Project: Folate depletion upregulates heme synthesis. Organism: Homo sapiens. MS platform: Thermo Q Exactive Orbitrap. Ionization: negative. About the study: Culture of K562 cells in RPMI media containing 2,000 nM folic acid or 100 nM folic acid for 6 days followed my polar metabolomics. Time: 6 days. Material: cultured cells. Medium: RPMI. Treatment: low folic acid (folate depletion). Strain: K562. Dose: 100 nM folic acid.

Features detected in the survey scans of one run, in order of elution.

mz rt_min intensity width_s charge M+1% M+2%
304.012 11.44 1.0e5 11 1 18 -
118.993 11.44 8.7e4 7 - - -
289.067 11.44 8.5e4 11 - - -
334.010 11.46 6.0e5 10 - - -
368.977 11.46 9.4e4 12 - - -
280.960 11.47 2.7e5 9 - - -
358.938 11.49 2.9e5 9 1 13 -
72.993 11.51 4.8e5 13 - - -
245.994 11.51 2.5e5 9 - - -
260.986 11.51 1.7e5 9 - - -
262.025 11.51 1.6e5 11 - - -
140.980 11.51 1.2e5 13 - - -
282.025 11.51 1.1e5 48 - - -
149.009 11.55 1.2e5 17 - - -
118.994 11.55 9.7e4 13 - - -
213.999 11.58 5.0e5 18 1 9 -
178.982 11.58 1.8e5 20 - - -
332.026 11.58 1.4e5 17 - - -
371.026 11.62 4.4e5 13 1 14 4
277.020 11.62 3.1e5 16 1 11 -
357.046 11.62 2.5e5 14 1 15 -
401.036 11.62 2.0e5 12 - - -
303.036 11.62 1.5e5 17 1 13 -
300.949 11.62 1.5e5 15 1 13 -
195.030 11.62 1.5e5 22 - - -
305.062 11.62 1.4e5 7 - - -
359.073 11.62 1.3e5 10 1 14 -
222.972 11.62 1.1e5 19 - - -
317.015 11.62 1.1e5 11 - - -
243.014 11.64 1.4e5 15 - - -
331.031 11.64 8.6e4 14 - - -
297.036 11.65 2.8e5 14 1 16 -
236.041 11.65 2.5e5 10 - - -
179.020 11.65 2.5e5 13 - - -
164.056 11.65 2.2e5 28 - - -
290.051 11.65 1.3e5 28 - - -
344.026 11.65 1.1e5 14 - - -
187.025 11.65 8.4e4 15 - - -
347.026 11.67 1.3e5 13 - - -
205.035 11.69 7.6e5 13 1 8 -
186.004 11.69 3.0e5 31 - - -
168.981 11.69 2.4e5 11 - - -
124.004 11.69 1.9e5 20 - - -
172.958 11.69 1.8e5 39 - - -
183.005 11.69 1.3e5 15 - - -
137.024 11.69 1.1e5 20 - - -
374.997 11.69 9.3e4 10 - - -
169.051 11.69 7.8e4 17 - - -
113.024 11.69 7.5e4 20 - - -
379.063 11.71 2.3e5 12 1 14 3
465.982 11.71 7.7e4 15 - - -
189.004 11.73 5.4e5 13 1 6 -
145.014 11.73 2.8e5 28 - - -
142.014 11.73 2.6e5 39 - - -
127.004 11.73 2.3e5 15 - - -
236.023 11.73 1.7e5 9 - - -
450.089 11.73 1.5e5 12 1 23 -
492.093 11.73 1.4e5 11 1 15 -
275.041 11.73 1.4e5 13 - - -
126.020 11.73 1.4e5 94 - - -
244.952 11.73 1.4e5 9 - - -
274.057 11.73 1.3e5 14 1 15 -
358.039 11.73 1.3e5 11 - - -
167.994 11.73 1.2e5 17 - - -
383.009 11.73 1.2e5 9 - - -
239.019 11.73 1.1e5 27 - - -
655.111 11.73 1.1e5 11 1 20 -
233.030 11.73 9.1e4 17 - - -
308.062 11.73 8.8e4 25 - - -
144.030 11.73 8.7e4 15 - - -
480.080 11.73 8.5e4 23 1 10 -
226.942 11.73 8.3e4 7 - - -
337.042 11.73 7.8e4 16 - - -
333.057 11.75 1.9e5 13 1 16 -
633.129 11.76 5.7e5 13 1 25 9
165.040 11.76 5.6e5 15 - - -
78.959 11.76 4.0e5 24 - - -
219.014 11.76 3.9e5 15 - - -
170.009 11.76 3.0e5 26 - - -
209.030 11.76 2.8e5 15 - - -
313.004 11.76 2.5e5 10 1 8 -
99.009 11.76 2.3e5 15 - - -
504.039 11.76 1.5e5 8 - - -
347.062 11.76 7.9e4 15 - - -
98.025 11.76 7.6e4 48 - - -
292.067 11.76 7.5e4 15 - - -
302.052 11.76 7.4e4 52 - - -
264.072 11.78 2.5e5 21 - - -
306.067 11.80 2.4e5 14 2 24 -
188.020 11.80 2.0e5 20 - - -
329.062 11.80 1.3e5 13 - - -
311.052 11.80 1.2e5 16 - - -
86.025 11.80 1.0e5 15 - - -
293.533 11.80 7.3e4 9 - - -
72.993 11.84 3.5e5 13 - - -
162.004 11.84 2.6e5 11 - - -
588.075 11.84 2.2e5 13 1 19 9
209.976 11.87 4.4e5 15 - - -
500.068 11.87 3.6e5 17 1 23 7
110.970 11.87 3.3e5 13 - - -
200.965 11.87 3.1e5 11 - - -
245.030 11.87 2.4e5 15 1 10 -
128.968 11.87 2.4e5 13 - - -
138.987 11.87 1.9e5 13 - - -
215.020 11.87 1.8e5 42 - - -
132.995 11.87 1.7e5 13 - - -
221.938 11.87 1.3e5 8 - - -
293.956 11.87 1.2e5 7 - - -
204.980 11.87 9.9e4 9 - - -
242.030 11.87 9.4e4 16 - - -
211.972 11.87 9.3e4 13 - - -
272.936 11.87 7.2e4 11 - - -
287.953 11.89 6.0e5 12 - - -
299.916 11.89 1.5e5 7 1 24 -
371.933 11.89 1.0e5 9 - - -
226.932 11.89 8.6e4 7 - - -
558.038 11.89 8.0e4 10 2 67 -
213.015 11.91 3.7e5 13 1 9 -
366.927 11.91 3.6e5 11 1 10 7
233.011 11.91 3.4e5 11 1 7 26
434.038 11.91 2.9e5 11 1 15 -
289.949 11.91 2.9e5 11 1 22 -
269.942 11.91 2.5e5 12 - - -
290.947 11.91 2.3e5 11 - - -
376.894 11.91 2.3e5 8 1 14 -
348.916 11.91 2.1e5 12 1 16 -
261.072 11.91 1.9e5 13 - - -
144.945 11.91 1.6e5 13 - - -
192.962 11.91 1.3e5 11 - - -
334.022 11.91 1.1e5 9 1 25 -
198.954 11.91 1.1e5 17 - - -
314.946 11.91 1.1e5 11 - - -
88.985 11.91 1.1e5 11 - - -
271.938 11.91 1.0e5 12 1 24 -
232.014 11.91 1.0e5 10 - - -
300.913 11.91 9.3e4 7 - - -
186.965 11.91 8.5e4 13 - - -
88.004 11.91 7.9e4 85 - - -
125.035 11.91 7.9e4 17 - - -
433.042 11.91 7.5e4 12 - - -
308.978 11.93 2.8e5 22 1 7 -
247.057 11.93 1.1e5 12 - - -
608.953 11.93 1.0e5 9 1 21 -
594.926 11.95 4.4e5 9 1 18 14
275.017 11.95 2.8e5 13 1 8 -
105.019 11.95 2.7e5 140 - - -
319.031 11.95 1.3e5 13 - - -
454.074 11.95 1.2e5 16 1 20 -
376.041 11.95 1.2e5 36 - - -
616.907 11.95 1.2e5 8 1 28 -
326.052 11.95 1.0e5 16 - - -
284.041 11.95 1.0e5 21 - - -
315.047 11.95 9.4e4 10 - - -
272.928 11.95 8.2e4 7 - - -
229.046 11.95 7.7e4 10 - - -
309.046 11.97 6.2e5 15 - - -
368.026 11.97 2.1e5 10 1 18 -
518.956 11.98 7.3e5 15 1 27 13
361.041 11.98 5.9e5 11 1 13 2
316.031 11.98 1.4e5 14 1 16 -
526.911 11.98 1.3e5 16 - - -
248.041 11.98 1.2e5 14 - - -
160.025 11.98 1.1e5 26 - - -
500.959 11.98 1.0e5 10 2 38 -
214.036 11.98 8.1e4 15 - - -
194.941 11.98 7.2e4 9 - - -
392.903 12.00 4.5e5 14 1 18 12
258.975 12.00 3.9e5 14 2 19 -
493.945 12.00 3.0e5 10 2 37 -
416.014 12.00 2.7e5 8 - - -
417.022 12.00 1.7e5 12 - - -
371.062 12.00 1.4e5 13 1 16 -
264.942 12.00 8.0e4 9 - - -
90.971 12.02 3.9e5 144 - - -
111.020 12.02 3.7e5 15 - - -
520.907 12.02 2.2e5 12 1 10 -
307.030 12.02 2.2e5 23 1 14 -
282.953 12.02 1.7e5 12 - - -
347.025 12.02 1.3e5 13 - - -
522.941 12.02 1.2e5 13 - - -
364.982 12.02 1.2e5 14 1 14 -
407.014 12.02 1.2e5 7 - - -
304.982 12.04 2.2e5 10 - - -
241.012 12.04 1.1e5 20 - - -
388.935 12.06 4.2e5 11 1 6 5
252.959 12.06 2.7e5 14 - - -
442.017 12.06 2.2e5 13 1 7 -
323.028 12.06 1.6e5 14 - - -
279.053 12.06 1.6e5 5 - - -
144.980 12.06 1.5e5 13 - - -
196.931 12.06 1.1e5 9 - - -
844.934 12.06 1.0e5 15 - - -
97.959 12.06 7.6e4 9 - - -
630.965 12.06 7.5e4 11 - - -
259.022 12.07 2.9e5 15 - - -
602.898 12.07 1.9e5 10 1 27 33
312.949 12.07 8.3e4 16 - - -
196.923 12.09 6.0e5 11 - - -
98.956 12.09 5.3e5 13 - - -
211.001 12.09 3.6e5 15 - - -
436.956 12.09 3.4e5 11 1 7 5
118.942 12.09 3.0e5 15 - - -
168.991 12.09 3.0e5 20 - - -
216.909 12.09 2.5e5 13 - - -
246.025 12.09 2.4e5 12 - - -
174.937 12.09 1.7e5 13 - - -
176.917 12.09 1.3e5 9 - - -
98.964 12.09 1.0e5 11 - - -
421.960 12.09 9.7e4 13 - - -
195.927 12.09 9.2e4 9 - - -
231.014 12.09 8.6e4 13 - - -
288.987 12.11 2.1e5 10 - - -
96.969 12.13 6.1e5 11 - - -
85.029 12.13 1.7e5 17 - - -
458.937 12.13 1.5e5 12 1 12 -
343.993 12.13 1.1e5 11 1 13 -
264.952 12.16 5.3e5 43 1 4 -
212.989 12.16 2.4e5 13 - - -
87.009 12.16 1.8e5 24 - - -
198.004 12.16 1.0e5 20 - - -
335.043 12.16 9.7e4 13 - - -
217.016 12.16 9.4e4 13 - - -
360.970 12.20 3.2e5 31 1 8 -
293.997 12.20 2.5e5 13 - - -
154.014 12.20 1.1e5 31 - - -
191.027 12.20 8.7e4 20 - - -
371.974 12.20 7.5e4 16 - - -
191.011 12.24 1.4e5 20 - - -
370.042 12.24 1.0e5 31 1 12 -
372.971 12.26 3.0e5 15 1 13 -
342.047 12.27 5.7e5 13 1 17 -
287.041 12.27 1.0e5 44 - - -
205.035 12.27 8.3e4 18 - - -
368.999 12.29 2.6e5 19 - - -
259.009 12.31 2.0e5 14 1 12 -
299.051 12.33 1.2e5 15 - - -
503.945 12.35 4.9e5 14 1 26 11
272.041 12.35 2.4e5 14 1 13 -
604.070 12.35 2.0e5 13 1 18 7
344.062 12.35 1.3e5 11 - - -
402.011 12.35 1.3e5 14 1 11 -
252.468 12.35 1.2e5 12 - - -
525.926 12.35 8.7e4 14 1 31 15
292.031 12.35 7.8e4 43 - - -
228.051 12.35 7.5e4 12 - - -
453.088 12.37 8.1e4 12 1 30 -
127.004 12.38 2.8e5 24 - - -
161.009 12.38 9.3e4 35 - - -
274.020 12.38 8.5e4 13 - - -
521.956 12.38 7.4e4 15 1 25 -
357.046 12.40 1.3e5 20 1 16 -
322.041 12.40 7.9e4 27 - - -
99.009 12.42 3.2e5 9 - - -
413.036 12.42 1.2e5 14 1 19 -
401.036 12.42 9.7e4 21 1 23 -
328.031 12.46 1.4e5 18 1 11 -
166.054 12.46 1.2e5 453 - - -
157.007 12.46 8.2e4 9 - - -
233.030 12.46 7.5e4 14 - - -
124.988 12.49 2.6e5 22 - - -
99.009 12.57 5.6e5 11 1 6 -
422.087 12.60 2.0e5 11 1 13 -
142.998 12.60 1.5e5 22 - - -
115.999 12.60 8.5e4 15 - - -
136.040 12.60 7.7e4 20 - - -
157.021 12.60 7.6e4 15 - - -
284.041 12.60 7.4e4 19 - - -
388.088 12.64 7.3e4 13 - - -
216.999 12.67 9.4e4 15 - - -
185.045 12.71 1.6e5 15 - - -
154.947 12.78 1.8e5 20 - - -
337.041 12.78 1.5e5 18 - - -
410.914 12.78 1.1e5 34 - - -
338.049 12.78 9.2e4 13 - - -
304.061 12.80 3.8e5 13 1 12 5
303.036 12.82 1.4e5 14 - - -
318.047 12.82 1.1e5 16 - - -
214.987 12.82 9.8e4 15 - - -
131.083 12.82 9.2e4 18 - - -
386.036 12.86 1.6e5 23 1 14 -
291.036 12.86 1.1e5 15 1 10 -
370.021 12.86 7.9e4 13 - - -
404.056 12.86 7.6e4 14 1 32 -
388.945 12.88 6.5e5 37 - - -
334.041 12.89 6.5e5 16 - - -
290.051 12.89 2.2e5 25 - - -
340.031 12.89 1.1e5 14 1 14 -
410.927 12.89 8.2e4 37 - - -
78.959 12.89 8.0e4 11 - - -
272.041 12.89 7.3e4 14 - - -
403.052 12.91 4.4e5 18 - - -
133.014 12.93 3.4e5 9 - - -
129.019 12.93 1.5e5 37 - - -
601.010 12.93 1.0e5 12 1 17 -
258.025 12.93 8.3e4 12 - - -
288.036 12.93 8.2e4 23 - - -
201.004 12.97 2.0e5 22 - - -
330.047 12.97 1.6e5 15 1 13 -
177.004 12.97 1.1e5 18 - - -
335.045 12.97 8.4e4 12 1 27 -
442.017 12.97 7.5e4 15 - - -
271.472 12.99 2.5e5 16 - - -
545.950 12.99 1.1e5 11 1 17 -
350.036 13.00 3.2e5 13 1 12 4
204.015 13.00 2.0e5 18 - - -
287.041 13.00 1.6e5 15 1 11 -
320.026 13.00 1.1e5 16 1 11 -
147.030 13.00 1.1e5 18 - - -
430.056 13.00 8.5e4 16 - - -
78.959 13.00 8.2e4 11 - - -
302.052 13.00 7.8e4 15 - - -
543.951 13.04 7.0e5 16 1 26 -
304.031 13.04 1.6e5 16 - - -
492.093 13.04 1.1e5 16 - - -
565.934 13.04 1.1e5 16 1 27 24
226.029 13.08 4.1e5 13 2 16 -
475.049 13.10 8.7e4 11 - - -
453.066 13.11 6.3e5 13 1 15 3
316.981 13.11 8.0e4 29 - - -
334.991 13.11 7.5e4 16 - - -
240.015 13.13 1.2e5 13 1 13 -
225.004 13.15 9.5e4 50 - - -
343.042 13.15 7.6e4 13 1 17 -
239.003 13.17 1.0e5 65 - - -
231.014 13.22 2.7e5 32 - - -
159.030 13.22 2.1e5 15 - - -
277.056 13.26 1.2e5 13 1 12 22
301.020 13.26 8.0e4 16 1 14 -
114.020 13.29 6.8e5 26 - - -
90.971 13.29 2.3e5 9 - - -
132.030 13.29 9.3e4 22 - - -
293.015 13.40 1.5e5 23 1 11 -
328.031 13.42 3.9e5 18 1 14 -
332.026 13.42 1.7e5 27 1 18 -
161.009 13.44 2.9e5 15 - - -
142.998 13.44 7.4e4 13 - - -
110.024 13.48 8.5e4 9 - - -
261.025 13.48 7.8e4 13 - - -
239.019 13.48 7.5e4 15 - - -
187.025 13.51 2.7e5 13 1 8 -
91.022 13.51 1.7e5 236 - - -
217.035 13.51 9.1e4 15 - - -
323.025 13.53 1.2e5 14 - - -
262.020 13.53 8.7e4 10 - - -
216.051 13.55 2.3e5 13 - - -
364.026 13.55 1.7e5 13 1 17 -
110.024 13.55 1.5e5 9 - - -
111.009 13.55 1.5e5 15 - - -
211.025 13.55 1.1e5 135 - - -
127.004 13.55 1.1e5 15 - - -
159.527 13.55 1.1e5 13 - - -
210.992 13.55 1.1e5 13 - - -
284.041 13.55 1.0e5 10 - - -
146.046 13.55 9.3e4 17 - - -
173.009 13.55 8.0e4 17 - - -
424.036 13.57 1.0e5 11 1 13 -
342.044 13.59 5.5e5 12 1 11 4
386.008 13.59 7.7e4 14 1 24 -
240.015 13.66 1.1e5 13 - - -
153.067 13.69 2.7e5 39 - - -
227.020 13.69 2.0e5 20 1 12 -
140.983 13.69 1.1e5 13 - - -
381.058 13.80 1.8e5 17 1 14 -
143.108 13.84 2.4e5 13 - - -
145.098 13.95 7.3e5 22 1 6 -
223.024 13.95 3.1e5 146 - - -
315.047 13.99 4.1e5 14 1 13 4
125.024 14.02 1.6e5 13 - - -
197.009 14.06 3.2e5 26 1 9 -
186.004 14.06 3.2e5 11 1 8 -
114.019 14.06 2.6e5 11 - - -
273.025 14.17 2.0e5 15 1 14 -
188.939 14.21 1.6e5 57 - - -
76.970 14.24 2.5e5 135 - - -
90.971 14.24 2.3e5 11 - - -
222.915 14.24 1.1e5 82 - - -
228.932 14.24 1.1e5 48 - - -
180.958 14.28 7.5e4 57 - - -
116.928 14.31 1.3e5 100 - - -
155.035 14.35 2.2e5 20 - - -
331.067 14.35 1.8e5 22 1 16 -
137.024 14.35 1.7e5 24 - - -
154.947 14.39 5.7e5 216 - - -
105.019 14.39 2.1e5 15 - - -
181.014 14.39 1.9e5 35 - - -
94.993 14.39 1.5e5 144 - - -
143.108 14.42 2.7e5 39 - - -
121.029 14.42 1.7e5 83 - - -
174.955 14.42 1.1e5 195 - - -
96.977 14.46 8.5e4 55 - - -
134.046 14.50 7.4e4 24 - - -
293.176 14.53 4.7e5 276 1 19 3
237.124 14.53 2.4e5 274 1 14 4
290.051 14.53 2.1e5 30 - - -
195.086 14.57 6.6e5 26 - - -
156.078 14.57 2.9e5 22 1 8 -
178.060 14.57 2.5e5 26 - - -
521.327 14.57 1.7e5 13 1 23 -
391.180 14.57 1.4e5 22 1 15 -
565.294 14.57 8.4e4 16 1 27 -
